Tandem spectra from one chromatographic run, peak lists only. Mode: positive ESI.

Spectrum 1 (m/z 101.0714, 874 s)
100.0775 6
101.0699 100

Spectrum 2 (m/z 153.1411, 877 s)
152.1194 14
153.1196 14
153.1406 100

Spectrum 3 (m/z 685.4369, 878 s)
387.2352 2
438.2752 2
549.5081 2
556.4797 3
608.3805 2
620.4138 3
625.1463 2
680.4876 2
683.5272 3
685.4382 100

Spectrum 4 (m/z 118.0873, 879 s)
115.9676 16
118.0877 100

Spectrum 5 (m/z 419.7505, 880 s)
86.0975 26
125.0012 56
163.0165 39
181.0274 22
184.0761 100
185.0777 24
223.0274 24
361.1666 91
363.1634 26
419.7515 40

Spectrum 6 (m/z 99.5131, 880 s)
78.9984 8
80.9394 7
87.9925 13
97.0095 100
97.1046 4
98.0056 10

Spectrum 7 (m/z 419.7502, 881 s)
125.0001 20
163.0173 27
184.0752 58
229.0381 29
263.0635 16
358.1764 17
361.1702 100
362.1689 25
363.1613 35
419.7446 18

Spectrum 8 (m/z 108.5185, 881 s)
87.0064 100
88.9513 6
95.0093 13
96.0098 32
97.0130 29
98.0142 40
100.0141 33

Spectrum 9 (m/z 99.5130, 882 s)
78.9988 14
83.9948 9
87.0033 8
88.0035 63
89.0012 22
93.9542 14
96.0114 20
97.0100 100
97.0417 10
98.0066 13

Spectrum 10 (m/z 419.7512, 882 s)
86.0976 54
125.0011 30
163.0178 51
184.0749 99
358.1694 72
359.1694 74
360.1694 27
361.1722 100
363.1688 36
367.1981 30

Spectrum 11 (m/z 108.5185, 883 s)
77.9986 20
86.0094 5
87.0053 100
89.0045 6
94.0209 6
96.0097 53
97.0282 6
98.0152 48
99.9486 11
100.0134 12

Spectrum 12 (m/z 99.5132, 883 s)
77.9983 13
78.9994 13
87.0050 18
88.0055 48
89.0033 24
92.0040 7
93.0481 7
96.0079 23
97.0098 100
98.0075 21

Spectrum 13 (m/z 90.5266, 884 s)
77.9994 26
78.9996 17
79.0189 48
87.0059 100
88.0031 29
88.0231 74
89.0020 17

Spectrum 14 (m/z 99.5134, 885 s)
79.0178 17
80.9285 12
83.9965 17
87.0046 79
88.0044 32
89.0030 28
96.0085 57
97.0087 100
97.0289 56
98.0090 44

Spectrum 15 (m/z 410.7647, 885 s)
86.0966 11
125.0010 6
163.0187 11
184.0770 6
331.2191 5
343.1964 100
344.2014 18
361.2079 39
362.2119 5
410.7650 67

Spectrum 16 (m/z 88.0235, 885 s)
77.9972 23
83.5167 62
86.0097 100
86.5058 33

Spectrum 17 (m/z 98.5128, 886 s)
77.9999 19
79.0008 14
82.0170 16
87.0053 100
87.1043 17
88.0248 16
91.0094 16
95.0135 30
96.0105 90
97.0124 24

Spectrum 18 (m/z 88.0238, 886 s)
80.0113 64
86.0054 38
86.5060 100

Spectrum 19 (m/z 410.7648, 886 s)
86.0960 9
125.0025 9
163.0167 12
181.0290 6
331.2181 7
343.1964 100
344.2009 18
361.2060 52
362.2105 8
410.7644 64

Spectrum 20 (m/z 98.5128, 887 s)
77.9989 6
79.0183 10
87.0039 93
87.0892 6
87.1008 6
88.0038 12
88.9505 8
95.0117 10
96.0101 100
97.0113 18

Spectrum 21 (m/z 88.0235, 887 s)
77.9974 100
82.9967 11
86.0075 58

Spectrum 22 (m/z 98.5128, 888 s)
77.9994 6
82.9655 3
86.0042 7
87.0050 100
88.0060 3
90.9521 6
95.0311 3
96.0101 68
97.0100 2

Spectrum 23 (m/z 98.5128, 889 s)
77.0009 2
77.9996 11
86.0093 2
87.0047 100
89.0120 2
90.9467 4
92.0019 2
95.0134 7
95.0325 2
96.0099 93

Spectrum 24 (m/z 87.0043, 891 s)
74.9754 9
84.0153 100
87.0052 42

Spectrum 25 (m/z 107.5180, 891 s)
77.0001 9
84.0164 47
85.0871 8
86.0086 33
88.0227 9
93.0211 100
95.0121 28
95.9058 10
100.9502 9
105.0324 22

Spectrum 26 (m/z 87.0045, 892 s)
74.9737 36
75.0093 46
84.0035 43
84.0174 100

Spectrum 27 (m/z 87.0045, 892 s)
75.0094 14
76.9999 37
82.9846 24
83.9128 22
84.0152 100
85.0088 35
87.0027 39

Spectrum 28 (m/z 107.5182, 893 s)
75.0108 7
82.0007 5
84.0156 31
86.0067 20
87.0040 8
93.0206 100
95.0121 15
102.0267 9
103.9608 5
105.0298 7

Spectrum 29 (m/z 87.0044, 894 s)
75.0086 89
84.0153 100

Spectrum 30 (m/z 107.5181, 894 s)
77.0009 20
84.0140 16
86.0070 30
87.0036 13
90.0160 8
93.0206 100
95.0126 29
100.9904 9
102.0247 8
105.0293 13

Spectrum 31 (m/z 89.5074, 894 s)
77.9991 5
86.0052 6
87.0045 100

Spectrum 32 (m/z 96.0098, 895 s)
75.0087 11
82.9782 8
84.0142 10
85.0055 12
86.0050 8
93.0201 100

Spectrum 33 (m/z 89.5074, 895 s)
74.9992 3
77.9988 13
80.0533 2
82.9973 3
86.0056 6
87.0041 100

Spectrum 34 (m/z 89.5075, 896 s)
77.9988 8
79.0118 3
82.9164 3
86.0067 8
87.0049 100

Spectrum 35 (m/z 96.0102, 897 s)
77.9979 2
83.0379 4
86.9772 3
87.0045 100
87.0637 3
88.0026 3
90.9469 7
93.0190 5
94.0676 6
96.0094 23

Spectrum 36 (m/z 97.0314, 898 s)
77.9983 13
81.9373 4
86.0073 13
87.0042 100
90.0061 3
90.9467 14
93.0226 2
94.0155 5
95.0120 6

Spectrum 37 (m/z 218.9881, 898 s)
81.0707 35
95.0843 27
98.9739 19
116.9819 14
134.9686 15
149.0145 37
177.0106 100
187.1257 15
195.0224 50
217.1093 38

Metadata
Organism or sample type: Mus musculus
Mass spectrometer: maXis
Preparation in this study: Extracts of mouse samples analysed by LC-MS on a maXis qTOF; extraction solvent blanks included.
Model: MUP-uPA
Genotype: Cd8a knockout
Data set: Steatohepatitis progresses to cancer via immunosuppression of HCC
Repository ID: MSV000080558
